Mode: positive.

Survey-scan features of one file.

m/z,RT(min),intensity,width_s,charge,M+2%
290.026,9.12,9.1e0,4,-,-
156.986,9.12,9.1e0,6,-,-
487.105,9.12,4.3e1,6,-,-
222.050,9.12,1.1e1,6,-,-
491.088,9.13,1.3e1,5,-,-
171.985,9.14,1.2e1,4,-,-
101.072,9.14,1.0e1,4,-,-
112.517,9.15,1.1e1,2,-,-
111.983,9.23,2.8e1,5,-,-
115.961,9.23,2.4e1,8,-,-
169.974,9.23,1.6e1,7,-,-
154.985,9.23,1.6e1,5,-,-
182.969,9.23,1.4e1,7,-,-
157.083,9.23,1.3e1,3,-,-
409.164,9.24,3.6e1,5,-,-
158.003,9.25,1.5e1,6,-,-
111.519,9.25,1.3e1,13,-,-
159.963,9.27,1.4e1,11,-,-
115.963,9.28,2.5e1,7,-,-
140.995,9.28,1.3e1,5,-,-
111.524,9.28,1.1e1,4,-,-
130.965,9.30,4.9e1,53,-,-
110.016,9.30,3.0e1,7,-,-
112.515,9.30,1.1e1,3,-,-
149.954,9.31,9.1e0,4,-,-
128.950,9.34,6.0e1,31,-,-
156.966,9.34,1.1e1,3,-,-
432.225,9.34,1.0e1,5,-,-
111.982,9.38,2.6e1,3,-,-
182.985,9.38,1.8e1,5,-,-
241.879,9.39,2.0e1,4,-,-
114.964,9.39,1.5e1,4,-,-
171.992,9.40,1.2e1,6,-,-
139.987,9.45,2.6e1,5,-,-
186.953,9.46,4.9e1,5,-,-
184.986,9.46,1.6e1,5,-,-
113.964,9.48,5.0e1,5,-,-
323.141,9.49,1.0e1,4,-,-
111.984,9.50,2.3e1,3,-,-
154.986,9.50,1.5e1,3,-,-
